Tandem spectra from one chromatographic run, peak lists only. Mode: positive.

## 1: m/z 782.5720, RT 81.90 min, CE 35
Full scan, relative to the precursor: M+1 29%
# mass  rel. int.
372.2470  0.18
395.1523  0.20
455.4268  0.24
502.4145  0.27
512.5345  0.22
521.6295  0.25
538.3469  0.22
540.5213  0.22
558.2108  0.20
568.2038  0.20
605.9622  0.29
619.5453  0.39
652.3734  0.23
664.2117  0.25
689.1083  0.29
736.1168  0.21
738.0571  0.45
740.1713  0.20
746.0234  0.22
751.9953  0.18
753.5466  0.29
763.6951  1.00
764.4294  0.49

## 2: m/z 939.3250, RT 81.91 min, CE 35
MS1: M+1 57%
# mass  rel. int.
527.2836  0.38
633.0519  0.45
650.3328  0.42
800.1299  0.45
802.0539  0.28
821.2778  0.38
851.7150  1.00
881.0710  0.48
897.6631  0.38
923.5925  0.48

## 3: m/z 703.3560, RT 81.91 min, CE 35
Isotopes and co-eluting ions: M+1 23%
# mass  rel. int.
223.2401  0.01
231.2722  0.01
267.1785  0.02
341.2884  0.03
347.3940  0.02
369.3341  0.04
393.2663  0.05
411.2556  0.05
419.9778  0.02
425.3846  0.02
469.2104  0.04
476.3510  0.01
494.8935  0.01
540.7023  0.01
555.3346  0.12
572.4922  0.16
573.4016  1.00
604.6328  0.01
626.8026  0.03
627.4785  0.20
646.4037  0.01
653.5543  0.02
667.2911  0.01
685.4368  0.21

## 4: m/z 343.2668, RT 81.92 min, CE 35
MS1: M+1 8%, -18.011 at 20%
# mass  rel. int.
137.0182  0.01
247.1976  0.04
301.0345  0.01
307.2984  0.06
325.2287  1.00
334.3351  0.01

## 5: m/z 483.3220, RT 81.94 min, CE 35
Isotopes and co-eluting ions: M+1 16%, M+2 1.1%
# mass  rel. int.
185.0746  0.35
465.3726  1.00
477.2741  0.01

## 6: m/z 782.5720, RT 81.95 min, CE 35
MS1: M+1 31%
# mass  rel. int.
325.8470  0.28
330.2524  0.23
428.2518  0.15
446.3120  0.22
499.7390  0.22
520.4340  0.17
522.4455  0.17
580.3058  0.40
588.2935  0.15
590.3148  0.14
608.5227  0.37
634.6519  0.15
642.4349  0.14
684.2015  0.15
687.4551  0.17
715.6591  0.45
718.0914  0.25
729.1137  0.15
733.5527  0.62
735.6942  0.17
736.3466  0.42
736.9735  0.18
746.3170  0.48
755.2172  0.51
763.7881  0.65
764.4448  1.00
765.4438  0.25

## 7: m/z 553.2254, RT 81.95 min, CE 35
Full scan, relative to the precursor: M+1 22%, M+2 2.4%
# mass  rel. int.
277.1680  0.02
375.2016  1.00
376.1953  0.24
405.2858  0.20
406.3085  0.05
407.1943  0.05
408.2168  0.01
423.1349  0.03
507.2224  0.23
508.3348  0.08
535.2143  0.35
536.2095  0.12

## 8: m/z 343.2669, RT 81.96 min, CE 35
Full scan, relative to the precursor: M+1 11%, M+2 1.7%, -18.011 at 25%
# mass  rel. int.
109.0586  0.02
110.8793  0.01
161.1497  0.01
185.1312  0.01
229.2050  0.01
247.2812  0.03
273.1827  0.01
301.3712  0.01
307.3333  0.07
324.3141  0.18
325.2883  1.00

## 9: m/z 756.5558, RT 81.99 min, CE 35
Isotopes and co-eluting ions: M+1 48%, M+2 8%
# mass  rel. int.
410.6647  0.12
430.8944  0.18
437.3911  0.13
475.9634  0.13
500.5179  0.42
513.3394  0.50
536.6528  0.22
538.5674  0.11
560.2953  0.17
570.3537  0.15
573.7169  0.14
607.3735  0.12
615.9095  0.13
618.1398  0.28
621.8763  0.24
623.7541  0.12
637.1945  0.12
657.5901  0.12
658.3719  0.14
660.3624  0.21
679.7292  0.19
709.8639  0.21
713.5037  0.12
733.2213  0.12
737.3165  0.86
738.3145  1.00
739.0167  0.19
740.3863  0.21

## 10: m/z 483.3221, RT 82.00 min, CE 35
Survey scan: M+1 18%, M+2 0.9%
# mass  rel. int.
185.0482  0.35
259.2394  0.01
447.3115  0.01
464.5158  0.05
465.4395  1.00
473.9991  0.02

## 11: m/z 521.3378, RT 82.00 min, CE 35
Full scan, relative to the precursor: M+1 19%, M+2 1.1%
# mass  rel. int.
185.0426  1.00
273.2446  0.01
457.2646  0.01
461.4332  0.03
489.1995  0.07
503.5081  0.79

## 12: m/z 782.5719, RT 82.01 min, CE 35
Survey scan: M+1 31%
# mass  rel. int.
387.2404  0.33
520.3815  0.25
588.3460  0.67
614.0299  0.31
640.4389  0.31
735.5163  0.28
764.7552  1.00

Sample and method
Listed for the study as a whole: Petroselinum crispum, blank sample
Instrument: LTQ-FT (Thermo Fisher Scientific)
Sample: tissue: root; cultivar: Paramount; organism: Petroselinum crispum; treatment: cultivation shelf grown, 15N labeled
Data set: LC-MS analysis of parsley
